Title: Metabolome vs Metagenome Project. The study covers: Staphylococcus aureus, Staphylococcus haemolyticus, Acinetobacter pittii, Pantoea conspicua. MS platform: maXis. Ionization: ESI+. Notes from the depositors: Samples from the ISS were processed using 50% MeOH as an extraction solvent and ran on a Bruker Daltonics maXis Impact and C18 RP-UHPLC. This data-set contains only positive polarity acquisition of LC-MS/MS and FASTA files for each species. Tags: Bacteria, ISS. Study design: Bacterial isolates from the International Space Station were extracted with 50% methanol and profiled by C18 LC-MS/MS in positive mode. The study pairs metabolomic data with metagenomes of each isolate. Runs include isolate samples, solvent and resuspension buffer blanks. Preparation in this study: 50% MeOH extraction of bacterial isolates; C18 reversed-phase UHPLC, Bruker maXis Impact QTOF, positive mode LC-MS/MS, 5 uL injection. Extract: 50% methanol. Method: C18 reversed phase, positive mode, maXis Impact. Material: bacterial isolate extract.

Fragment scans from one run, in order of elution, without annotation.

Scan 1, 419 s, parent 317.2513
| mass/charge | Relative |
| ---: | ---: |
| 280.2666 | 999 |
| 306.2120 | 708 |
| 96.9866 | 460 |
| 311.1987 | 454 |
| 252.1341 | 440 |
| 292.2002 | 430 |
| 184.0668 | 400 |
| 293.1806 | 393 |
| 313.1966 | 379 |
| 155.0406 | 352 |

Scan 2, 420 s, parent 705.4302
| mass/charge | Relative |
| ---: | ---: |
| 705.4302 | 999 |
| 247.2096 | 36 |
| 133.0872 | 32 |
| 121.0668 | 25 |
| 165.0933 | 24 |
| 144.0783 | 23 |
| 177.1183 | 22 |
| 320.2622 | 20 |
| 407.2073 | 19 |
| 451.2332 | 18 |

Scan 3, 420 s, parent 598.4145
| mass/charge | Relative |
| ---: | ---: |
| 301.1449 | 999 |
| 320.2603 | 486 |
| 298.2779 | 441 |
| 302.1480 | 162 |
| 299.2808 | 147 |
| 321.2630 | 101 |
| 281.2508 | 57 |

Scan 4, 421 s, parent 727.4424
| mass/charge | Relative |
| ---: | ---: |
| 727.4437 | 999 |
| 188.1011 | 54 |
| 133.0879 | 51 |
| 177.1120 | 49 |
| 725.4614 | 43 |
| 247.2063 | 42 |
| 149.0973 | 41 |
| 430.1571 | 40 |
| 291.2323 | 38 |
| 89.0618 | 37 |

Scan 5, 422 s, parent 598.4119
| mass/charge | Relative |
| ---: | ---: |
| 301.1441 | 999 |
| 320.2587 | 514 |
| 302.1467 | 195 |
| 298.2762 | 184 |
| 321.2616 | 111 |
| 299.2804 | 90 |
| 595.8635 | 38 |
| 595.3602 | 37 |
| 281.2498 | 34 |

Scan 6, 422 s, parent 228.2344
| mass/charge | Relative |
| ---: | ---: |
| 228.2329 | 999 |
| 102.0921 | 235 |
| 116.1084 | 198 |
| 99.0591 | 150 |
| 91.0541 | 141 |
| 111.0056 | 137 |
| 130.1185 | 135 |
| 193.1036 | 133 |
| 95.0871 | 132 |
| 184.9969 | 124 |

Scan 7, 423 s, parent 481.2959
| mass/charge | Relative |
| ---: | ---: |
| 481.2955 | 999 |
| 331.2269 | 178 |
| 332.2334 | 59 |
| 291.1965 | 30 |
| 332.2668 | 27 |
| 292.1953 | 24 |
| 468.1038 | 22 |
| 479.2815 | 22 |
| 96.0900 | 21 |
| 121.0643 | 21 |

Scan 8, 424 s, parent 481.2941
| mass/charge | Relative |
| ---: | ---: |
| 481.2930 | 999 |
| 331.2222 | 153 |
| 341.3033 | 98 |
| 332.2297 | 71 |
| 352.2441 | 64 |
| 320.2592 | 51 |
| 292.2004 | 49 |
| 342.3080 | 44 |
| 336.2205 | 43 |
| 308.2748 | 43 |

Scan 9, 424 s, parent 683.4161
| mass/charge | Relative |
| ---: | ---: |
| 683.4261 | 999 |
| 320.2572 | 114 |
| 247.2046 | 56 |
| 337.2211 | 41 |
| 385.1770 | 37 |
| 291.2277 | 37 |
| 383.1795 | 36 |
| 387.1492 | 35 |
| 523.4587 | 35 |
| 165.0902 | 32 |

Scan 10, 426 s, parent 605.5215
| mass/charge | Relative |
| ---: | ---: |
| 320.2562 | 999 |
| 308.2563 | 478 |
| 321.2590 | 176 |
| 309.2594 | 112 |

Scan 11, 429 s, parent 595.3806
| mass/charge | Relative |
| ---: | ---: |
| 595.3801 | 999 |
| 301.1409 | 228 |
| 320.2554 | 133 |
| 298.2735 | 122 |
| 308.2564 | 99 |
| 299.2765 | 34 |
| 297.2403 | 34 |
| 309.2590 | 27 |
| 302.1439 | 25 |
| 301.2114 | 23 |

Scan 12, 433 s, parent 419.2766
| mass/charge | Relative |
| ---: | ---: |
| 419.2762 | 999 |
| 136.0749 | 180 |
| 152.0693 | 89 |
| 402.3037 | 61 |
| 339.2296 | 59 |
| 125.1297 | 38 |
| 333.1632 | 38 |
| 91.0552 | 37 |
| 165.0560 | 37 |
| 178.0878 | 37 |

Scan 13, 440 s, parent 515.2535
| mass/charge | Relative |
| ---: | ---: |
| 515.2523 | 999 |
| 331.2231 | 91 |
| 332.2277 | 35 |
| 513.2391 | 18 |
| 132.1023 | 13 |
| 291.1906 | 13 |
| 203.0728 | 12 |
| 257.2592 | 10 |
| 334.2702 | 10 |
| 497.2354 | 9 |

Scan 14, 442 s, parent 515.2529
| mass/charge | Relative |
| ---: | ---: |
| 515.2523 | 999 |
| 331.2236 | 130 |
| 332.2301 | 62 |
| 291.1918 | 24 |
| 266.9720 | 18 |
| 221.0894 | 16 |
| 334.2651 | 16 |
| 223.0522 | 13 |
| 333.2285 | 13 |
| 303.1453 | 12 |

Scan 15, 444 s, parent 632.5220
| mass/charge | Relative |
| ---: | ---: |
| 321.2399 | 999 |
| 334.2716 | 502 |
| 322.2426 | 204 |
| 320.2574 | 184 |
| 335.2743 | 126 |
| 319.2242 | 56 |
| 323.2530 | 54 |
| 493.3887 | 48 |
| 323.2146 | 45 |
| 301.1411 | 42 |

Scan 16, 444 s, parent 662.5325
| mass/charge | Relative |
| ---: | ---: |
| 334.2721 | 999 |
| 351.2502 | 270 |
| 335.2739 | 218 |
| 523.4709 | 60 |
| 352.2531 | 49 |
| 336.2775 | 36 |

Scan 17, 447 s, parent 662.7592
| mass/charge | Relative |
| ---: | ---: |
| 523.6506 | 999 |
| 363.4113 | 360 |
| 334.3865 | 334 |
| 524.6521 | 284 |
| 365.2605 | 277 |
| 351.3619 | 180 |
| 362.4212 | 142 |
| 365.3919 | 132 |
| 123.1595 | 120 |
| 227.0280 | 118 |

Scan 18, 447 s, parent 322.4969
| mass/charge | Relative |
| ---: | ---: |
| 91.1162 | 999 |
| 279.3516 | 770 |
| 125.1456 | 739 |
| 100.0699 | 728 |
| 80.8838 | 708 |
| 128.1534 | 708 |
| 235.7525 | 697 |
| 101.1291 | 677 |
| 130.1671 | 666 |
| 162.2005 | 666 |

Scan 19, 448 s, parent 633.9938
| mass/charge | Relative |
| ---: | ---: |
| 337.3387 | 999 |
| 335.2851 | 354 |
| 335.3621 | 350 |
| 319.9846 | 309 |
| 469.2400 | 303 |
| 338.3464 | 291 |
| 121.0480 | 250 |
| 493.7225 | 238 |
| 489.6898 | 236 |
| 588.7366 | 206 |

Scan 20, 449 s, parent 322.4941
| mass/charge | Relative |
| ---: | ---: |
| 157.2058 | 999 |
| 228.2898 | 956 |
| 92.1170 | 912 |
| 142.0439 | 883 |
| 317.9579 | 883 |
| 155.1927 | 840 |
| 105.1388 | 811 |
| 153.1384 | 796 |
| 121.0998 | 782 |
| 213.2378 | 782 |

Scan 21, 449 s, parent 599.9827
| mass/charge | Relative |
| ---: | ---: |
| 301.3481 | 999 |
| 302.3496 | 252 |
| 144.1638 | 75 |
| 303.3533 | 54 |
| 241.0807 | 45 |
| 299.8020 | 42 |
| 596.7030 | 39 |
| 109.1007 | 36 |
| 239.7702 | 35 |
| 319.3033 | 34 |

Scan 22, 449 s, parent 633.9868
| mass/charge | Relative |
| ---: | ---: |
| 337.3333 | 999 |
| 335.3538 | 785 |
| 489.6856 | 602 |
| 121.0488 | 438 |
| 337.4024 | 425 |
| 335.2826 | 394 |
| 490.6978 | 381 |
| 164.1180 | 348 |
| 587.7341 | 322 |
| 493.7213 | 288 |

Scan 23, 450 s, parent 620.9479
| mass/charge | Relative |
| ---: | ---: |
| 540.3761 | 999 |
| 558.3967 | 336 |
| 478.3174 | 323 |
| 456.2982 | 275 |
| 394.2395 | 246 |
| 476.3188 | 235 |
| 416.2564 | 202 |
| 414.2617 | 186 |
| 332.1811 | 162 |
| 323.0811 | 153 |

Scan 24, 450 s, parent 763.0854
| mass/charge | Relative |
| ---: | ---: |
| 163.1402 | 999 |
| 87.1080 | 973 |
| 761.0063 | 922 |
| 619.9759 | 871 |
| 466.6593 | 819 |
| 464.1624 | 751 |
| 457.9953 | 743 |
| 617.9814 | 734 |
| 464.7029 | 700 |
| 322.8273 | 692 |

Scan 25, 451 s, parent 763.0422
| mass/charge | Relative |
| ---: | ---: |
| 461.5550 | 999 |
| 462.5605 | 668 |
| 618.9548 | 646 |
| 133.1727 | 491 |
| 230.1857 | 465 |
| 184.1935 | 443 |
| 619.9307 | 443 |
| 257.2009 | 422 |
| 458.5184 | 422 |
| 399.0651 | 417 |

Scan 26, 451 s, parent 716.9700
| mass/charge | Relative |
| ---: | ---: |
| 575.8649 | 999 |
| 576.8671 | 677 |
| 577.8740 | 172 |
| 578.8782 | 110 |
| 195.1256 | 102 |
| 164.1123 | 91 |
| 550.8336 | 86 |
| 713.9432 | 68 |
| 572.8315 | 67 |
| 121.0411 | 65 |

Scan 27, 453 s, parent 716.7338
| mass/charge | Relative |
| ---: | ---: |
| 575.6734 | 999 |
| 576.6771 | 358 |
| 578.6875 | 167 |
| 577.6862 | 165 |
| 280.3444 | 90 |
| 121.0012 | 85 |
| 123.1525 | 76 |
| 95.1113 | 74 |
| 135.1560 | 74 |
| 311.3511 | 71 |

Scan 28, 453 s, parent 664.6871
| mass/charge | Relative |
| ---: | ---: |
| 523.6251 | 999 |
| 364.3883 | 612 |
| 524.6301 | 476 |
| 211.2683 | 183 |
| 322.3647 | 136 |
| 365.3442 | 128 |
| 365.3944 | 115 |
| 525.6272 | 103 |
| 363.3890 | 97 |
| 334.3701 | 93 |

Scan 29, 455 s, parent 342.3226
| mass/charge | Relative |
| ---: | ---: |
| 86.0663 | 999 |
| 87.0481 | 313 |
| 104.0739 | 249 |
| 280.2757 | 231 |
| 324.3831 | 191 |
| 109.1094 | 164 |
| 87.0699 | 134 |
| 257.1519 | 134 |
| 111.1258 | 129 |
| 132.0905 | 127 |

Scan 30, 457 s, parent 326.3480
| mass/charge | Relative |
| ---: | ---: |
| 308.3346 | 999 |
| 309.3218 | 430 |
| 109.1148 | 231 |
| 135.1333 | 231 |
| 121.1165 | 231 |
| 95.0970 | 214 |
| 326.3463 | 165 |
| 107.0981 | 156 |
| 93.0806 | 154 |
| 97.1127 | 143 |

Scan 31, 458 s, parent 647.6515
| mass/charge | Relative |
| ---: | ---: |
| 348.3323 | 999 |
| 322.3126 | 498 |
| 326.3473 | 464 |
| 349.3350 | 320 |
| 323.3167 | 117 |
| 321.2809 | 105 |
| 309.3191 | 56 |
| 350.3378 | 48 |

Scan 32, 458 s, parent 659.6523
| mass/charge | Relative |
| ---: | ---: |
| 348.3313 | 999 |
| 334.3140 | 433 |
| 349.3358 | 272 |
| 337.1468 | 221 |
| 332.3571 | 151 |
| 335.3177 | 78 |
| 345.3195 | 65 |
| 338.1582 | 58 |
| 523.5344 | 51 |
| 335.1737 | 43 |

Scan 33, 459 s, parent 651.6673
| mass/charge | Relative |
| ---: | ---: |
| 326.3380 | 999 |
| 327.3428 | 250 |
| 349.3244 | 141 |
| 309.3111 | 135 |
| 348.3208 | 133 |
| 323.3072 | 62 |
| 308.3259 | 55 |
| 327.2638 | 46 |
| 322.3066 | 37 |
| 350.3292 | 33 |

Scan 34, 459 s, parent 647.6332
| mass/charge | Relative |
| ---: | ---: |
| 348.3219 | 999 |
| 322.3034 | 516 |
| 349.3252 | 239 |
| 326.3383 | 225 |
| 323.3058 | 105 |
| 321.2709 | 73 |
| 350.3271 | 37 |
| 309.3098 | 32 |

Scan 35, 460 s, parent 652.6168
| mass/charge | Relative |
| ---: | ---: |
| 326.3105 | 999 |
| 348.2914 | 221 |
| 349.2976 | 210 |
| 327.3141 | 161 |
| 350.2994 | 112 |
| 327.2332 | 103 |
| 308.2987 | 84 |
| 309.2845 | 77 |
| 324.2847 | 76 |
| 310.2868 | 66 |

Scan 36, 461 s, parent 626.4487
| mass/charge | Relative |
| ---: | ---: |
| 348.2930 | 999 |
| 301.1462 | 835 |
| 623.0405 | 561 |
| 349.2950 | 335 |
| 624.0473 | 236 |
| 300.2959 | 208 |
| 326.3123 | 190 |
| 322.2863 | 143 |
| 540.0084 | 132 |
| 302.1498 | 127 |

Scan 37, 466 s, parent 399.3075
| mass/charge | Relative |
| ---: | ---: |
| 399.3083 | 999 |
| 397.3242 | 139 |
| 117.1123 | 138 |
| 379.3199 | 136 |
| 95.0845 | 132 |
| 131.0898 | 130 |
| 296.2969 | 130 |
| 125.9963 | 127 |
| 125.9628 | 125 |
| 166.0039 | 125 |

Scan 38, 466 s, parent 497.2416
| mass/charge | Relative |
| ---: | ---: |
| 497.2411 | 999 |
| 453.2586 | 74 |
| 188.0661 | 44 |
| 273.1768 | 42 |
| 84.0786 | 39 |
| 449.1854 | 38 |
| 123.0436 | 36 |
| 226.0693 | 34 |
| 175.0317 | 32 |
| 249.0988 | 32 |

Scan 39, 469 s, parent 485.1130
| mass/charge | Relative |
| ---: | ---: |
| 485.1151 | 999 |
| 483.3060 | 561 |
| 482.3077 | 545 |
| 351.2513 | 524 |
| 366.2361 | 400 |
| 129.0517 | 378 |
| 349.2720 | 378 |
| 321.1811 | 373 |
| 209.0024 | 362 |
| 383.3339 | 356 |

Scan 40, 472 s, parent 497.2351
| mass/charge | Relative |
| ---: | ---: |
| 497.2355 | 999 |
| 441.2084 | 215 |
| 299.1938 | 75 |
| 300.1924 | 62 |
| 313.2125 | 42 |
| 327.2305 | 41 |
| 309.1757 | 36 |
| 146.0977 | 32 |
| 217.1891 | 32 |
| 495.2657 | 32 |

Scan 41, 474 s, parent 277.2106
| mass/charge | Relative |
| ---: | ---: |
| 149.0225 | 999 |
| 150.0189 | 199 |
| 178.0800 | 164 |
| 218.1089 | 162 |
| 119.0874 | 157 |
| 105.0673 | 122 |
| 191.0192 | 122 |
| 91.0501 | 118 |
| 46.0623 | 117 |
| 201.0407 | 115 |

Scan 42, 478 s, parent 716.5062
| mass/charge | Relative |
| ---: | ---: |
| 575.4905 | 999 |
| 576.4926 | 573 |
| 577.5035 | 139 |
| 265.2498 | 121 |
| 280.2610 | 97 |
| 121.1003 | 91 |
| 135.1152 | 84 |
| 123.1136 | 81 |
| 95.0839 | 70 |
| 149.1305 | 65 |

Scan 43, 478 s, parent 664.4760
| mass/charge | Relative |
| ---: | ---: |
| 523.4604 | 999 |
| 524.4626 | 342 |
| 521.4083 | 169 |
| 211.2001 | 126 |
| 525.4661 | 115 |
| 336.2777 | 90 |
| 109.0984 | 84 |
| 239.2286 | 76 |
| 137.1291 | 73 |
| 254.2449 | 73 |

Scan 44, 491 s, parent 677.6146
| mass/charge | Relative |
| ---: | ---: |
| 350.3021 | 999 |
| 351.3066 | 279 |
| 537.4878 | 217 |
| 538.4889 | 70 |
| 351.2502 | 48 |
| 352.3086 | 43 |

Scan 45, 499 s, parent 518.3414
| mass/charge | Relative |
| ---: | ---: |
| 518.3386 | 999 |
| 515.3925 | 342 |
| 516.3965 | 235 |
| 399.2791 | 105 |
| 435.1991 | 98 |
| 177.1143 | 84 |
| 515.2531 | 82 |
| 161.9616 | 70 |
| 117.0876 | 67 |
| 431.8836 | 67 |

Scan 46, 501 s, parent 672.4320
| mass/charge | Relative |
| ---: | ---: |
| 672.4324 | 999 |
| 133.0805 | 42 |
| 537.4929 | 41 |
| 577.5127 | 36 |
| 343.2240 | 35 |
| 103.0389 | 35 |
| 345.2304 | 32 |
| 373.2255 | 31 |
| 463.2868 | 31 |
| 429.2927 | 30 |

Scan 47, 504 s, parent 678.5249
| mass/charge | Relative |
| ---: | ---: |
| 537.5013 | 999 |
| 538.5052 | 400 |
| 225.2271 | 130 |
| 239.2430 | 84 |
| 268.2712 | 76 |
| 109.1028 | 65 |
| 539.5071 | 63 |
| 95.0875 | 62 |
| 299.2632 | 53 |
| 313.2838 | 46 |

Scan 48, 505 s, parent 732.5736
| mass/charge | Relative |
| ---: | ---: |
| 591.5495 | 999 |
| 592.5538 | 460 |
| 593.5566 | 89 |
| 322.3185 | 74 |
| 184.0790 | 65 |
| 95.0876 | 54 |
| 589.5394 | 48 |
| 167.9831 | 44 |
| 261.2673 | 44 |
| 239.2456 | 39 |

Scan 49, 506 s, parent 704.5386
| mass/charge | Relative |
| ---: | ---: |
| 563.5152 | 999 |
| 564.5181 | 400 |
| 565.5218 | 102 |
| 164.0112 | 91 |
| 95.0866 | 62 |
| 109.1023 | 49 |
| 225.2286 | 41 |
| 280.2680 | 41 |
| 81.0703 | 40 |
| 538.5057 | 37 |

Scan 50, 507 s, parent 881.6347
| mass/charge | Relative |
| ---: | ---: |
| 881.6350 | 999 |
| 760.5092 | 39 |
| 89.0576 | 32 |
| 178.0629 | 32 |
| 189.1299 | 31 |
| 101.1012 | 29 |
| 108.0923 | 29 |
| 627.4816 | 29 |
| 722.5232 | 29 |
| 113.1372 | 28 |

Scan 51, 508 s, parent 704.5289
| mass/charge | Relative |
| ---: | ---: |
| 563.5090 | 999 |
| 564.5124 | 374 |
| 565.5173 | 107 |
| 265.2561 | 94 |
| 109.1022 | 45 |
| 135.1180 | 43 |
| 225.2252 | 41 |
| 239.2377 | 36 |
| 237.2249 | 35 |
| 164.0096 | 33 |

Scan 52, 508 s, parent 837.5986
| mass/charge | Relative |
| ---: | ---: |
| 837.6003 | 999 |
| 133.0891 | 45 |
| 272.9901 | 29 |
| 393.2253 | 26 |
| 162.1295 | 22 |
| 87.0679 | 21 |
| 327.2274 | 20 |
| 109.1020 | 18 |
| 87.8711 | 17 |
| 164.0091 | 17 |

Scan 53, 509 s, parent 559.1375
| mass/charge | Relative |
| ---: | ---: |
| 559.1388 | 999 |
| 225.0511 | 114 |
| 133.0846 | 105 |
| 311.2502 | 103 |
| 107.0498 | 102 |
| 223.1018 | 102 |
| 265.2690 | 96 |
| 381.8958 | 96 |
| 404.6724 | 95 |
| 169.0577 | 93 |

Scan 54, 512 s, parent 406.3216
| mass/charge | Relative |
| ---: | ---: |
| 360.3162 | 999 |
| 406.3205 | 379 |
| 361.3235 | 295 |
| 140.9523 | 78 |
| 247.1028 | 74 |
| 339.2161 | 74 |
| 194.0914 | 73 |
| 137.0930 | 71 |
| 192.0943 | 71 |
| 206.1487 | 71 |

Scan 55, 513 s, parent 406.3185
| mass/charge | Relative |
| ---: | ---: |
| 360.3118 | 999 |
| 406.3178 | 515 |
| 361.3203 | 370 |
| 339.2177 | 177 |
| 363.2158 | 175 |
| 359.1394 | 147 |
| 327.2163 | 133 |
| 144.0585 | 118 |
| 359.1717 | 117 |
| 136.0550 | 113 |

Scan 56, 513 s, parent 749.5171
| mass/charge | Relative |
| ---: | ---: |
| 749.5162 | 999 |
| 184.0701 | 50 |
| 605.5241 | 39 |
| 167.9754 | 37 |
| 577.5040 | 27 |
| 578.5010 | 24 |
| 185.9842 | 22 |
| 747.4802 | 20 |
| 466.2216 | 19 |
| 611.4835 | 16 |

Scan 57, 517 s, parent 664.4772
| mass/charge | Relative |
| ---: | ---: |
| 523.4614 | 999 |
| 661.4722 | 395 |
| 524.4641 | 325 |
| 662.4777 | 213 |
| 525.4675 | 130 |
| 211.2023 | 80 |
| 95.0851 | 72 |
| 239.2305 | 67 |
| 123.1135 | 64 |
| 285.2361 | 58 |

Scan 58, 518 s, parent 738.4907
| mass/charge | Relative |
| ---: | ---: |
| 164.0054 | 999 |
| 597.4736 | 434 |
| 575.4907 | 385 |
| 735.4626 | 356 |
| 381.2916 | 339 |
| 120.9632 | 337 |
| 738.4879 | 289 |
| 736.4662 | 273 |
| 598.4786 | 235 |
| 456.2330 | 234 |

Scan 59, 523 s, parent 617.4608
| mass/charge | Relative |
| ---: | ---: |
| 617.4609 | 999 |
| 540.0103 | 47 |
| 558.0193 | 40 |
| 455.9919 | 26 |
| 287.9518 | 19 |
| 126.0547 | 18 |
| 331.9588 | 18 |
| 393.9710 | 18 |
| 477.9924 | 17 |
| 203.1472 | 17 |

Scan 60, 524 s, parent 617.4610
| mass/charge | Relative |
| ---: | ---: |
| 617.4619 | 999 |
| 477.9922 | 83 |
| 540.0066 | 78 |
| 479.4118 | 69 |
| 393.9685 | 51 |
| 578.8561 | 41 |
| 331.9547 | 38 |
| 149.9557 | 38 |
| 257.2122 | 38 |
| 384.8464 | 34 |
